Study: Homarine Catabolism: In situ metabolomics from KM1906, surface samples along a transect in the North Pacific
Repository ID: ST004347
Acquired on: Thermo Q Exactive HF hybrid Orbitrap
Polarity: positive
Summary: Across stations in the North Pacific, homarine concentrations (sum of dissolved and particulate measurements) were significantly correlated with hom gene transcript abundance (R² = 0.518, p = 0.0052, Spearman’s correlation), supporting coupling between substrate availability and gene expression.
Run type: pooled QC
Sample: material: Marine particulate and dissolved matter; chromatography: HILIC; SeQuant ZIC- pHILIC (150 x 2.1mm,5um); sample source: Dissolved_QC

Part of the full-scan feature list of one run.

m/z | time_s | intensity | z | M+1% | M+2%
164.092 | 569 | 2.4e4 | - | - | -
154.086 | 569 | 2.4e4 | - | - | -
130.050 | 569 | 2.1e4 | - | - | -
105.070 | 569 | 2.1e4 | - | - | -
171.102 | 570 | 2.5e4 | - | - | -
157.097 | 570 | 2.3e4 | - | - | -
85.052 | 570 | 1.8e4 | - | - | -
244.061 | 571 | 2.9e4 | - | - | -
158.986 | 571 | 2.5e4 | - | - | -
125.082 | 571 | 1.8e4 | - | - | -
216.196 | 571 | 1.8e4 | - | - | -
316.285 | 572 | 2.4e4 | - | - | -
188.092 | 572 | 2.1e4 | - | - | -
185.154 | 572 | 2.0e4 | - | - | -
228.123 | 572 | 2.0e4 | - | - | -
157.123 | 572 | 1.8e4 | - | - | -
89.072 | 573 | 4.0e4 | - | - | -
215.103 | 573 | 1.8e4 | - | - | -
149.117 | 574 | 1.9e4 | - | - | -
170.154 | 574 | 1.8e4 | - | - | -
157.170 | 575 | 2.2e4 | - | - | -
202.144 | 575 | 1.9e4 | - | - | -
213.094 | 575 | 1.8e4 | - | - | -
142.086 | 576 | 1.8e4 | - | - | -
378.863 | 577 | 1.8e4 | - | - | -
196.061 | 578 | 4.2e4 | - | - | -
453.369 | 578 | 2.9e4 | - | - | -
102.067 | 578 | 2.0e4 | - | - | -
247.129 | 578 | 1.8e4 | - | - | -
166.086 | 579 | 3.4e4 | - | - | -
104.037 | 579 | 2.5e4 | - | - | -
185.173 | 579 | 1.9e4 | - | - | -
289.176 | 579 | 1.8e4 | - | - | -
473.898 | 580 | 1.9e4 | - | - | -
147.984 | 581 | 4.5e4 | - | - | -
211.058 | 581 | 2.1e4 | - | - | -
193.159 | 581 | 2.1e4 | - | - | -
106.075 | 581 | 2.0e4 | - | - | -
251.223 | 581 | 1.9e4 | - | - | -
60.058 | 582 | 9.1e4 | - | - | -
151.062 | 582 | 6.1e4 | - | - | -
224.113 | 582 | 3.0e4 | - | - | -
137.052 | 583 | 2.2e4 | - | - | -
154.086 | 583 | 2.1e4 | - | - | -
218.103 | 583 | 2.0e4 | - | - | -
299.258 | 583 | 2.0e4 | - | - | -
216.160 | 583 | 1.9e4 | - | - | -
536.166 | 583 | 1.9e4 | - | - | -
143.045 | 584 | 8.6e4 | - | - | -
178.108 | 584 | 4.5e4 | - | - | -
135.117 | 584 | 2.2e4 | - | - | -
237.911 | 584 | 2.1e4 | - | - | -
475.894 | 584 | 2.1e4 | - | - | -
243.207 | 584 | 2.1e4 | - | - | -
157.086 | 584 | 2.0e4 | - | - | -
178.058 | 584 | 1.9e4 | - | - | -
256.166 | 584 | 1.8e4 | - | - | -
216.067 | 584 | 1.8e4 | - | - | -
154.050 | 585 | 7.5e4 | - | - | -
136.040 | 585 | 2.5e4 | - | - | -
493.328 | 585 | 2.4e4 | - | - | -
187.144 | 586 | 5.6e4 | - | - | -
115.965 | 586 | 4.4e4 | - | - | -
76.076 | 586 | 4.1e4 | - | - | -
107.967 | 586 | 2.6e4 | - | - | -
114.067 | 586 | 2.5e4 | - | - | -
171.102 | 586 | 2.5e4 | - | - | -
210.076 | 586 | 2.3e4 | - | - | -
142.004 | 586 | 2.2e4 | - | - | -
125.035 | 586 | 2.1e4 | - | - | -
156.102 | 586 | 1.9e4 | - | - | -
183.161 | 586 | 1.9e4 | - | - | -
179.074 | 588 | 5.0e4 | - | - | -
318.939 | 588 | 2.5e4 | - | - | -
151.112 | 588 | 2.4e4 | - | - | -
278.203 | 588 | 1.9e4 | - | - | -
136.047 | 589 | 4.3e4 | - | - | -
191.164 | 589 | 2.1e4 | - | - | -
227.527 | 589 | 2.0e4 | - | - | -
63.027 | 590 | 2.2e4 | - | - | -
218.139 | 590 | 2.1e4 | - | - | -
352.909 | 593 | 2.2e4 | - | - | -
381.881 | 593 | 1.8e4 | - | - | -
84.056 | 594 | 4.4e4 | - | - | -
107.061 | 594 | 3.3e4 | - | - | -
108.045 | 594 | 3.0e4 | - | - | -
111.067 | 594 | 2.9e4 | - | - | -
128.057 | 594 | 2.8e4 | - | - | -
127.087 | 594 | 2.3e4 | - | - | -
169.086 | 594 | 2.2e4 | - | - | -
115.087 | 594 | 2.2e4 | - | - | -
158.046 | 594 | 1.9e4 | - | - | -
85.052 | 595 | 5.9e4 | - | - | -
96.056 | 595 | 5.1e4 | - | - | -
120.056 | 595 | 4.7e4 | - | - | -
86.097 | 595 | 4.3e4 | - | - | -
87.064 | 595 | 2.5e4 | - | - | -
97.051 | 595 | 2.4e4 | - | - | -
110.061 | 595 | 1.9e4 | - | - | -
148.112 | 595 | 1.9e4 | - | - | -
100.040 | 596 | 6.2e4 | - | - | -
70.041 | 596 | 2.4e4 | - | - | -
163.116 | 596 | 2.2e4 | - | - | -
332.186 | 596 | 2.0e4 | - | - | -
156.052 | 596 | 2.0e4 | - | - | -
84.081 | 596 | 1.9e4 | - | - | -
60.058 | 597 | 8.3e4 | - | - | -
137.057 | 597 | 2.9e4 | - | - | -
165.091 | 597 | 2.3e4 | - | - | -
145.979 | 597 | 2.2e4 | - | - | -
141.955 | 597 | 2.2e4 | - | - | -
109.077 | 597 | 2.2e4 | - | - | -
271.129 | 597 | 2.1e4 | - | - | -
368.098 | 597 | 2.0e4 | - | - | -
299.258 | 597 | 1.9e4 | - | - | -
162.076 | 598 | 3.9e4 | - | - | -
80.949 | 598 | 2.1e4 | - | - | -
82.053 | 598 | 2.0e4 | - | - | -
199.054 | 598 | 1.9e4 | - | - | -
73.085 | 599 | 2.5e4 | - | - | -
130.123 | 599 | 1.9e4 | - | - | -
127.076 | 599 | 1.9e4 | - | - | -
262.144 | 599 | 1.9e4 | - | - | -
212.033 | 600 | 2.8e4 | - | - | -
123.081 | 600 | 2.7e4 | - | - | -
225.074 | 601 | 4.9e4 | - | - | -
367.072 | 601 | 2.5e4 | - | - | -
390.965 | 601 | 2.2e4 | - | - | -
536.166 | 601 | 2.1e4 | - | - | -
126.053 | 601 | 2.0e4 | - | - | -
169.002 | 601 | 1.8e4 | - | - | -
160.023 | 602 | 2.3e4 | - | - | -
304.248 | 602 | 2.1e4 | - | - | -
146.081 | 602 | 1.8e4 | - | - | -
185.173 | 602 | 1.8e4 | - | - | -
93.070 | 602 | 1.8e4 | - | - | -
89.072 | 603 | 5.1e4 | - | - | -
105.045 | 603 | 3.8e4 | - | - | -
102.055 | 603 | 2.7e4 | - | - | -
113.071 | 603 | 2.3e4 | - | - | -
154.086 | 603 | 2.1e4 | - | - | -
135.117 | 603 | 1.9e4 | - | - | -
210.076 | 603 | 1.9e4 | - | - | -
185.056 | 603 | 2.3e4 | - | - | -
216.097 | 604 | 2.6e4 | - | - | -
92.071 | 604 | 2.3e4 | - | - | -
172.153 | 604 | 2.1e4 | - | - | -
330.264 | 604 | 1.8e4 | - | - | -
257.037 | 605 | 2.9e4 | - | - | -
165.058 | 605 | 2.1e4 | - | - | -
117.103 | 605 | 1.9e4 | - | - | -
239.026 | 606 | 3.1e4 | - | - | -
98.061 | 606 | 1.9e4 | - | - | -
196.976 | 607 | 2.5e4 | - | - | -
138.092 | 607 | 2.3e4 | - | - | -
84.045 | 607 | 1.9e4 | - | - | -
114.067 | 607 | 1.8e4 | - | - | -
223.038 | 608 | 2.7e4 | - | - | -
267.003 | 608 | 2.7e4 | - | - | -
138.066 | 608 | 2.3e4 | - | - | -
245.021 | 608 | 2.2e4 | - | - | -
139.076 | 608 | 2.2e4 | - | - | -
227.528 | 608 | 2.0e4 | - | - | -
173.081 | 608 | 1.9e4 | - | - | -
356.280 | 608 | 1.8e4 | - | - | -
97.017 | 609 | 8.7e4 | - | - | -
205.069 | 609 | 8.3e4 | - | - | -
174.994 | 609 | 2.1e4 | - | - | -
131.051 | 609 | 1.8e4 | - | - | -
164.092 | 610 | 3.6e4 | - | - | -
197.154 | 610 | 2.2e4 | - | - | -
218.103 | 610 | 1.8e4 | - | - | -
127.050 | 610 | 1.8e4 | - | - | -
216.160 | 610 | 1.8e4 | - | - | -
134.081 | 611 | 6.1e4 | - | - | -
214.004 | 612 | 4.3e4 | - | - | -
104.037 | 612 | 1.8e4 | - | - | -
84.081 | 612 | 1.8e4 | - | - | -
270.148 | 613 | 3.2e4 | - | - | -
171.074 | 613 | 3.2e4 | - | - | -
250.051 | 614 | 5.7e4 | - | - | -
132.043 | 614 | 4.0e4 | - | - | -
147.080 | 614 | 2.6e4 | - | - | -
529.928 | 614 | 2.3e4 | - | - | -
155.043 | 614 | 2.1e4 | - | - | -
129.041 | 614 | 2.0e4 | - | - | -
243.207 | 615 | 2.3e4 | - | - | -
366.373 | 615 | 2.2e4 | - | - | -
195.077 | 616 | 5.1e4 | - | - | -
216.097 | 616 | 2.6e4 | - | - | -
60.067 | 616 | 2.0e4 | - | - | -
261.121 | 617 | 7.3e4 | - | - | -
334.311 | 617 | 1.9e4 | - | - | -
189.087 | 617 | 3.1e4 | - | - | -
185.154 | 617 | 2.0e4 | - | - | -
284.295 | 618 | 2.4e4 | - | - | -
210.076 | 618 | 2.4e4 | - | - | -
215.038 | 618 | 2.3e4 | - | - | -
114.067 | 618 | 2.2e4 | - | - | -
154.086 | 618 | 2.0e4 | - | - | -
